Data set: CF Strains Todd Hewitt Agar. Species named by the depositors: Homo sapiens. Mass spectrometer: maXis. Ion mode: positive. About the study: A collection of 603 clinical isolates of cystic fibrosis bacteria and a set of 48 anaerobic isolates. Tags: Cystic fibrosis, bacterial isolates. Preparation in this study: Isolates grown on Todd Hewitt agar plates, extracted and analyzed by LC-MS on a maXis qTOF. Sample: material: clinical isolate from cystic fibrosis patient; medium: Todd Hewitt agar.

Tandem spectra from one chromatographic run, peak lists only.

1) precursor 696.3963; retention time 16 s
MZ	Intensity
140.078	81
162.064	78
176.081	284
192.059	161
210.070	109
399.165	72
401.205	89
498.145	74
521.201	152
545.290	72
568.323	166
569.314	94
578.310	75
626.341	92
651.371	139
652.376	155
680.367	95
696.400	999

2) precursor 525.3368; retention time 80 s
MZ	Intensity
78.937	124
102.057	143
110.071	149
129.104	126
146.146	165
147.118	128
185.127	130
198.823	133
203.098	133
208.927	147
244.165	503
245.162	145
341.214	999
341.299	141
342.220	210
343.219	171
413.277	133
525.338	230

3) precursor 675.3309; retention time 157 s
MZ	Intensity
129.106	57
163.087	62
166.106	55
241.131	57
245.131	90
268.162	54
269.123	77
322.118	60
332.148	137
345.156	58
436.224	59
444.247	114
472.240	157
528.278	106
546.289	69
658.313	159
672.334	90
675.333	999

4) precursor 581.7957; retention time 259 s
MZ	Intensity
185.145	273
195.114	278
225.114	284
229.155	548
230.114	633
245.124	335
263.133	292
326.221	298
344.179	275
360.189	295
365.223	412
410.704	312
483.235	446
532.259	733
532.769	553
533.256	304
580.274	307
581.796	999

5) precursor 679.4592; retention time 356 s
MZ	Intensity
130.999	82
140.998	112
146.095	94
157.118	77
195.076	108
217.132	91
229.152	75
241.124	85
246.988	104
251.047	94
304.125	110
415.054	86
435.891	77
468.831	75
502.293	97
622.873	94
651.231	104
679.459	999

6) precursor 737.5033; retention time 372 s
MZ	Intensity
102.100	96
157.006	114
262.154	107
323.239	111
415.082	106
424.343	101
437.191	484
438.195	165
469.985	114
472.237	99
481.035	102
495.141	121
502.128	127
545.013	96
558.283	107
571.046	112
632.751	122
737.501	999

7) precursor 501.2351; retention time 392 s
MZ	Intensity
139.072	113
178.024	125
179.105	111
198.924	105
221.084	105
223.000	125
256.086	127
317.142	350
325.790	113
335.151	999
337.160	141
339.165	147
353.160	753
370.194	113
409.186	665
410.204	296
445.283	107
461.194	115

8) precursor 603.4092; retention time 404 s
MZ	Intensity
129.104	123
133.083	185
135.002	132
172.994	132
175.029	118
288.023	148
307.159	187
332.188	130
353.015	169
366.106	134
371.190	148
374.153	123
420.817	155
436.410	155
452.042	116
477.167	143
537.333	123
603.405	999

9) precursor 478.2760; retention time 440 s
MZ	Intensity
108.941	93
175.036	97
200.134	102
217.135	118
246.001	148
258.043	129
271.223	93
273.004	116
294.956	97
301.139	116
309.277	97
320.000	121
353.261	97
404.130	99
405.170	121
422.215	121
423.221	97
478.272	999

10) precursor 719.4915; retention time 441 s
MZ	Intensity
131.954	149
203.929	204
211.987	152
244.134	138
259.165	161
261.044	158
374.048	166
380.241	132
426.762	166
441.282	169
478.778	155
509.123	141
543.941	152
585.872	132
601.302	138
607.759	144
629.394	138
719.490	999

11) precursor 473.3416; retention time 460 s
MZ	Intensity
106.965	109
135.006	109
177.166	79
194.122	67
204.057	66
209.105	84
227.017	85
249.023	89
251.116	63
255.146	66
325.056	76
335.176	67
343.205	64
364.168	80
401.119	72
413.245	73
471.218	63
473.345	999

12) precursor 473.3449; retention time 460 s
MZ	Intensity
93.069	125
102.090	129
109.101	104
125.019	119
129.054	106
134.066	133
149.056	100
153.087	119
176.067	131
205.901	102
213.079	104
217.044	104
257.023	117
267.147	94
342.134	102
359.118	117
457.188	108
473.346	999

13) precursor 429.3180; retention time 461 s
MZ	Intensity
74.021	86
87.042	85
95.089	102
106.013	95
122.087	69
131.143	74
172.122	109
181.087	74
221.019	89
241.171	70
321.205	69
324.325	76
326.333	70
337.235	85
358.019	103
370.183	70
371.155	69
429.319	999

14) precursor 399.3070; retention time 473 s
MZ	Intensity
96.063	107
132.103	93
134.111	85
158.994	116
200.015	93
231.087	84
240.038	85
241.232	124
250.149	116
267.877	80
281.140	124
302.991	98
313.067	102
333.379	98
357.172	91
362.273	84
397.230	80
399.306	999

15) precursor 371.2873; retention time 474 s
MZ	Intensity
70.894	141
95.087	119
109.098	234
109.130	124
117.067	138
136.111	456
137.097	273
137.112	281
145.047	119
164.103	217
182.115	441
200.128	268
201.127	141
311.290	141
317.104	155
324.327	999
368.411	128
369.419	187

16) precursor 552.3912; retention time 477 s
MZ	Intensity
133.082	646
186.119	620
236.167	999
237.162	577
280.155	568
283.171	542
283.266	568
313.219	525
320.174	500
332.140	525
334.204	500
378.889	491
383.219	672
389.269	568
423.246	542
425.314	517
447.292	801
549.320	853

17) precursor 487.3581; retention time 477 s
MZ	Intensity
130.999	103
132.096	98
170.999	83
175.115	105
205.108	75
239.088	100
251.009	105
258.209	83
273.030	93
290.199	75
305.100	75
335.150	100
343.259	80
371.174	100
414.976	93
415.122	105
429.279	100
487.361	999

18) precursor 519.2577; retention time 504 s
MZ	Intensity
90.052	119
164.937	87
171.111	95
242.280	103
283.060	96
291.235	95
307.107	140
307.189	100
346.211	119
351.212	88
363.171	90
364.176	127
374.274	93
382.188	88
404.205	103
478.516	109
516.366	96
519.260	999

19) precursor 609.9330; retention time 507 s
MZ	Intensity
108.086	476
115.076	449
117.089	768
173.085	510
175.133	584
186.125	781
215.148	619
233.175	911
255.155	421
273.185	503
311.971	489
353.266	965
354.241	415
368.359	768
407.242	537
440.293	408
447.291	999
561.382	435

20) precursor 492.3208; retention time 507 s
MZ	Intensity
95.085	141
162.909	160
165.059	145
185.078	303
189.043	158
193.865	149
299.150	154
307.108	576
312.224	143
357.146	137
363.170	999
364.176	385
388.237	139
419.233	692
420.237	315
435.269	183
475.300	355
490.307	288

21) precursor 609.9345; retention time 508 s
MZ	Intensity
99.081	287
117.090	999
118.091	270
132.100	287
136.064	283
157.102	575
175.134	473
186.124	548
215.150	354
291.216	407
313.206	279
321.267	292
368.357	389
447.302	287
448.281	283
505.317	279
505.344	318
552.375	424

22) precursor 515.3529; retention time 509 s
MZ	Intensity
107.088	191
109.027	239
110.098	216
117.053	312
157.085	216
159.170	229
214.116	216
251.046	277
258.187	191
307.111	404
311.263	213
345.217	407
346.215	223
363.164	270
395.169	223
419.232	283
475.348	191
515.355	999

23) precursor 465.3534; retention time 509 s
MZ	Intensity
85.064	155
102.091	82
184.169	146
212.754	90
215.103	94
251.046	78
251.109	77
267.195	85
310.313	81
311.292	717
315.023	87
328.267	94
328.320	174
353.230	98
368.200	100
368.351	930
369.356	196
465.353	999

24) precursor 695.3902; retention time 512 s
MZ	Intensity
106.965	127
133.094	103
200.142	99
210.046	104
303.158	101
311.231	121
313.159	110
325.277	101
347.174	108
362.345	135
409.326	101
463.216	115
519.310	125
552.122	118
583.669	106
595.229	99
656.979	113
695.391	999

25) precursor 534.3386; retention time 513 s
MZ	Intensity
81.072	62
134.107	65
222.113	94
239.137	61
247.087	57
279.167	77
302.190	60
345.927	65
363.169	176
366.109	67
367.156	77
422.210	338
476.445	66
478.275	61
497.276	97
531.378	67
531.476	71
534.339	999

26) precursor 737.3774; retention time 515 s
MZ	Intensity
80.949	122
86.097	110
184.071	90
215.141	106
313.046	105
355.139	98
366.310	105
371.806	101
389.255	115
407.241	103
408.888	108
578.585	92
593.537	106
595.335	114
679.414	999
679.607	114
680.428	179
680.508	140

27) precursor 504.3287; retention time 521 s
MZ	Intensity
109.066	130
125.123	166
142.948	178
151.077	142
162.059	173
179.100	138
181.120	536
193.049	140
207.152	138
208.126	138
209.137	161
227.164	173
236.127	240
332.185	199
392.204	439
457.272	211
475.656	152
504.331	999

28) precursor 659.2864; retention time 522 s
MZ	Intensity
87.046	74
140.068	70
151.077	65
195.240	62
238.864	62
276.064	67
308.195	69
350.166	74
391.164	62
429.246	65
441.094	65
446.240	62
470.813	83
486.259	66
527.294	81
563.494	64
606.510	66
659.286	999

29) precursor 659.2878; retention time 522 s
MZ	Intensity
132.103	89
185.125	93
205.117	96
234.162	117
251.107	98
251.192	103
267.135	96
312.917	89
323.177	91
336.196	113
366.182	93
470.429	127
473.262	120
495.265	135
497.271	101
564.472	89
656.444	93
659.288	999

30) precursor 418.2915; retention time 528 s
MZ	Intensity
121.105	69
152.105	105
198.147	74
202.147	117
216.122	78
252.119	74
273.116	82
277.059	75
289.035	75
298.273	80
304.149	106
306.164	399
340.323	154
361.297	72
362.230	102
372.281	80
416.248	80
418.289	999

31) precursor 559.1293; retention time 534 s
MZ	Intensity
132.860	91
134.091	112
177.089	94
202.964	91
221.113	97
224.068	121
301.288	84
348.205	99
356.072	84
357.067	96
360.097	90
362.183	97
432.097	102
494.883	90
541.116	88
557.333	94
557.372	99
559.129	999

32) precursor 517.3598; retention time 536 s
MZ	Intensity
108.051	230
122.060	212
149.059	272
219.171	230
229.166	197
303.165	443
313.091	191
322.169	188
331.230	233
346.190	191
400.144	203
405.238	422
406.238	254
438.188	197
501.401	188
515.354	341
515.389	443
517.358	999

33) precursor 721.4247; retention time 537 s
MZ	Intensity
137.137	100
204.156	99
337.120	129
347.238	99
465.303	100
483.265	105
486.287	111
546.299	106
549.270	103
577.508	151
579.538	115
607.328	132
647.517	108
658.429	163
718.447	999
719.446	475
719.519	109
721.426	908

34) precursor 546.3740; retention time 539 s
MZ	Intensity
125.101	83
188.140	108
195.138	82
216.136	87
224.088	79
225.070	120
232.161	82
235.160	88
303.106	83
322.120	107
322.164	119
377.190	101
414.198	83
416.250	99
434.251	335
435.249	201
544.374	112
546.372	999

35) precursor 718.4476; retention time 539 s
MZ	Intensity
288.160	52
335.171	58
377.222	53
440.308	64
486.292	93
546.302	182
547.309	54
575.499	77
579.531	62
595.272	50
606.321	62
607.309	54
658.424	217
659.430	118
715.448	77
716.402	61
716.451	78
718.446	999

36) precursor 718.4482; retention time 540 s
MZ	Intensity
233.186	47
235.112	47
239.236	47
247.087	44
269.119	44
334.169	53
335.172	53
375.168	44
546.299	82
547.309	57
575.510	45
598.397	67
606.322	62
658.432	159
659.432	120
715.444	138
716.447	78
718.447	999

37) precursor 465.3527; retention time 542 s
MZ	Intensity
96.042	112
121.098	118
159.103	107
162.088	110
169.094	110
190.121	181
191.107	230
191.125	166
209.118	165
219.123	127
250.136	165
306.207	212
352.212	148
353.223	165
463.296	154
463.344	181
463.361	181
465.354	999

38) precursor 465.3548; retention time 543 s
MZ	Intensity
121.103	157
128.103	160
163.116	160
190.121	443
191.106	242
208.134	150
232.135	235
250.145	350
278.137	403
281.916	171
306.204	373
350.834	157
352.206	155
353.180	160
353.227	263
368.348	162
396.808	157
465.352	999

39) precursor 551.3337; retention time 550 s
MZ	Intensity
95.086	102
188.063	126
189.092	126
189.126	105
217.122	170
230.155	115
231.121	110
243.139	100
258.146	103
266.105	102
276.156	197
294.178	103
322.161	296
360.212	105
378.223	147
388.286	145
490.352	147
551.333	999

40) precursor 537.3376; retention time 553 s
MZ	Intensity
139.077	163
147.051	169
191.113	182
208.129	230
209.140	158
211.062	156
213.075	316
219.052	167
236.128	303
254.138	223
296.142	156
365.193	256
366.262	147
425.216	202
426.225	178
481.278	171
535.321	323
537.338	999

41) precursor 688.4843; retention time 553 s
MZ	Intensity
117.090	464
157.102	312
186.125	396
206.140	191
233.175	427
244.161	210
262.202	246
293.701	210
321.289	191
332.295	252
381.297	600
382.302	275
389.248	257
390.258	278
447.291	322
608.439	249
685.437	999
686.438	354

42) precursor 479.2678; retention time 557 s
MZ	Intensity
93.069	109
109.108	154
182.153	119
209.036	119
218.112	121
231.091	127
241.050	109
253.032	115
266.163	107
267.274	169
271.148	150
303.159	123
394.466	119
405.247	123
433.226	109
443.339	109
462.315	123
479.271	999

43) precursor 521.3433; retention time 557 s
MZ	Intensity
109.012	252
151.075	169
179.068	323
184.886	203
224.949	200
242.847	224
305.166	169
341.204	194
347.283	172
353.235	344
401.207	194
461.333	344
462.700	191
479.266	999
480.271	384
481.283	191
482.278	172
521.347	486

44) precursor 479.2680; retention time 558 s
MZ	Intensity
83.082	101
127.081	68
150.106	98
173.130	64
174.078	103
175.031	79
184.890	114
205.904	78
224.279	74
233.105	67
234.095	79
274.195	64
409.286	75
417.174	80
431.069	88
432.370	77
451.277	97
479.267	999

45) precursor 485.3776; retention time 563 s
MZ	Intensity
95.088	99
98.094	82
135.112	80
137.130	79
162.049	94
181.946	82
195.120	80
228.138	112
228.234	135
275.103	92
282.766	94
286.842	84
288.227	90
344.143	99
429.307	95
460.379	79
482.277	102
485.377	999

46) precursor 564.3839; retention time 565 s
MZ	Intensity
89.062	155
139.037	160
156.063	151
240.119	213
258.133	182
259.137	230
280.113	199
310.309	197
340.142	208
370.254	476
371.269	270
392.245	173
452.262	259
482.380	315
504.367	428
505.379	401
525.306	498
564.387	999

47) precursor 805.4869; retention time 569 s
MZ	Intensity
135.105	123
176.071	99
267.130	99
310.176	102
332.183	106
378.192	99
415.176	999
416.177	186
419.263	141
471.236	290
524.319	114
527.300	278
563.231	181
694.372	118
731.421	126
778.052	101
802.476	109
805.491	290

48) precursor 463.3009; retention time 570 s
MZ	Intensity
45.054	199
139.039	266
157.049	289
165.054	184
183.053	164
185.869	164
210.112	178
213.003	184
243.144	164
301.799	181
350.192	164
351.174	538
352.175	166
353.187	178
374.367	161
408.260	219
460.388	158
463.300	999

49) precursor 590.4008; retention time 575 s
MZ	Intensity
133.086	65
177.088	162
187.142	65
193.122	79
204.059	66
222.116	93
231.157	65
245.228	63
267.260	71
271.115	74
295.205	71
310.310	66
433.296	65
459.318	75
478.281	208
479.271	167
586.593	70
590.401	999

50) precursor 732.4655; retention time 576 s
MZ	Intensity
260.163	129
306.170	132
307.168	46
324.180	61
367.187	57
454.318	52
498.325	47
560.320	76
572.019	47
612.428	49
616.424	49
618.306	49
620.347	66
671.426	51
672.448	134
673.457	74
674.437	49
732.465	999

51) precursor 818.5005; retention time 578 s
MZ	Intensity
132.105	101
140.070	111
219.101	92
234.180	96
237.115	121
332.184	131
343.174	104
404.168	111
410.259	101
411.238	92
433.213	96
530.633	99
647.355	111
758.493	96
759.473	111
774.263	107
816.501	124
818.506	999

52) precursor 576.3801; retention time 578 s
MZ	Intensity
128.076	108
137.058	129
144.076	180
210.112	119
225.110	113
403.199	124
448.724	115
465.245	172
515.320	122
535.397	151
537.311	999
538.318	284
561.550	119
573.422	132
573.466	138
574.373	170
574.418	148
576.376	870

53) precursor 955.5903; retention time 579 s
MZ	Intensity
215.141	82
316.248	92
384.742	70
413.208	68
431.241	67
432.204	69
469.148	70
493.200	70
560.336	75
560.397	81
650.397	69
696.621	65
743.369	96
760.507	67
934.581	85
942.675	100
953.573	215
955.585	999

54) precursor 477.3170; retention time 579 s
MZ	Intensity
82.944	66
95.083	69
129.092	65
141.055	74
153.053	461
155.057	63
193.044	67
220.171	73
253.064	79
265.142	63
284.832	79
311.292	199
312.294	129
365.193	273
366.197	200
417.306	84
436.309	63
477.316	999

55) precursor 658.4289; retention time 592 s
MZ	Intensity
107.088	156
183.110	145
246.148	233
256.132	168
265.140	219
274.147	219
292.157	246
310.168	147
401.251	160
488.307	156
546.299	210
577.457	337
598.392	154
599.436	381
600.432	151
655.473	500
656.466	208
658.430	999

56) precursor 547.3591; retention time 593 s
MZ	Intensity
112.106	160
117.091	183
157.083	713
158.086	263
210.049	201
225.121	165
246.894	191
248.127	498
249.126	261
278.139	436
324.141	478
391.271	256
413.265	999
414.269	227
436.267	181
502.739	181
512.912	170
516.502	165

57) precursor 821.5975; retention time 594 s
MZ	Intensity
119.101	91
177.107	92
250.150	91
269.204	99
279.038	93
326.189	86
361.200	95
395.976	102
413.263	120
414.265	86
457.315	92
630.313	92
701.632	86
762.517	133
819.490	93
819.594	88
819.631	95
821.594	999

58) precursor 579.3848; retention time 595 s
MZ	Intensity
114.069	63
155.106	62
176.061	62
211.098	104
239.150	63
245.123	66
295.325	61
336.338	74
341.189	69
362.225	92
372.169	63
465.249	140
467.255	130
475.294	76
507.246	71
537.307	78
577.368	740
579.385	999

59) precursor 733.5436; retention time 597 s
MZ	Intensity
138.912	55
161.097	71
184.082	63
234.177	68
269.149	71
278.132	55
283.118	83
361.200	63
373.207	100
413.273	62
430.264	80
547.364	59
561.375	62
606.322	60
607.348	61
664.933	75
731.485	56
733.550	999

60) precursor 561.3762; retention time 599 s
MZ	Intensity
117.089	78
133.083	81
135.094	77
137.091	81
158.965	95
235.134	78
237.112	360
238.113	136
335.088	81
449.248	156
450.255	106
515.322	113
523.910	83
541.862	88
559.379	278
559.471	101
559.513	166
561.374	999

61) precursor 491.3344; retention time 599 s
MZ	Intensity
180.088	81
194.131	81
199.168	91
229.161	93
267.807	104
289.167	90
295.896	83
300.082	80
347.171	98
377.192	181
379.208	274
415.349	106
437.299	86
457.719	93
488.150	104
488.372	156
489.303	139
491.334	999

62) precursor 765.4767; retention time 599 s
MZ	Intensity
173.091	156
176.068	168
205.160	175
219.101	240
247.099	177
265.106	284
283.113	408
339.180	405
343.136	207
388.257	184
423.275	212
577.455	177
592.536	158
594.338	158
709.426	179
762.586	168
763.466	207
765.473	999

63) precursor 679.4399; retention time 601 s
MZ	Intensity
193.084	214
195.097	230
221.077	183
223.143	205
237.073	331
239.087	294
322.198	137
477.316	212
477.368	189
493.404	176
567.315	144
568.311	153
577.457	224
607.383	162
619.410	151
676.477	153
677.420	759
679.438	999

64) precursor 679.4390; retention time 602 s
MZ	Intensity
95.089	99
164.075	97
195.100	138
211.094	130
221.081	124
237.075	291
239.090	291
257.102	134
329.796	99
353.206	139
381.269	100
477.320	523
561.369	95
576.746	127
577.464	123
619.423	120
677.421	483
679.434	999

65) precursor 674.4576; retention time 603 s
MZ	Intensity
67.098	99
100.076	105
101.080	104
142.123	155
156.137	580
200.163	232
201.175	186
203.123	101
237.075	139
239.090	104
257.100	136
293.167	193
322.319	104
560.323	123
561.347	143
617.396	109
672.440	172
674.463	999

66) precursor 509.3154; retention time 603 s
MZ	Intensity
60.014	116
107.964	95
119.083	86
124.120	79
132.101	101
149.029	80
151.072	113
163.094	135
191.030	91
228.229	100
256.265	97
259.181	131
269.070	77
379.787	89
426.812	107
506.368	91
507.339	183
509.313	999

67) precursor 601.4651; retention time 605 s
MZ	Intensity
95.085	53
97.102	60
148.096	54
161.097	50
276.157	59
277.175	51
351.176	49
389.084	51
421.255	98
429.399	54
434.282	72
487.364	47
488.295	86
492.539	47
518.410	56
546.412	72
573.172	48
601.463	999

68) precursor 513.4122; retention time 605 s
MZ	Intensity
133.101	31
184.885	26
229.230	24
284.310	28
311.295	26
345.155	26
355.758	26
371.152	51
401.225	43
408.772	25
417.215	25
457.286	40
457.328	27
509.236	26
509.797	26
510.332	28
511.367	56
513.411	999

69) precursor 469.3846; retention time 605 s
MZ	Intensity
109.099	62
116.053	51
153.132	72
154.084	51
175.147	53
179.102	52
184.887	53
204.963	54
216.951	72
230.249	65
251.208	64
269.247	52
285.266	67
355.075	84
394.348	53
443.281	54
467.315	53
469.385	999

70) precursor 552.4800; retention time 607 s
MZ	Intensity
83.086	86
105.071	88
111.041	85
130.163	86
185.095	128
203.100	86
231.098	81
296.333	82
297.323	82
298.297	80
343.060	92
369.230	101
371.227	90
500.217	93
508.472	97
535.240	80
550.624	999
550.704	84

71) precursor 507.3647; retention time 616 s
MZ	Intensity
145.076	79
150.177	88
183.099	90
184.893	88
191.181	81
245.101	81
274.260	102
279.111	88
313.230	81
347.260	96
393.225	81
394.264	84
395.242	148
396.241	130
486.364	87
497.918	81
505.344	431
507.364	999

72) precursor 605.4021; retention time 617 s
MZ	Intensity
84.045	96
176.064	123
179.066	96
226.080	107
237.119	102
421.250	102
434.277	139
439.199	178
490.315	209
493.279	222
495.265	334
496.268	132
545.366	141
551.320	125
577.456	114
602.450	135
603.414	371
605.401	999

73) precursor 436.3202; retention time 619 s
MZ	Intensity
95.083	134
97.098	160
157.083	150
179.107	160
185.888	150
195.078	167
214.064	150
256.267	134
270.314	177
270.994	165
281.167	157
325.212	210
380.267	160
393.719	140
397.230	175
404.262	155
434.272	142
436.317	999

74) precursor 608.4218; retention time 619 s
MZ	Intensity
181.082	130
189.052	136
207.066	134
209.077	132
225.072	429
226.072	156
227.087	331
299.149	129
434.253	196
435.268	164
495.285	191
545.381	186
546.385	161
547.394	170
548.389	235
605.400	946
606.402	999
608.417	466
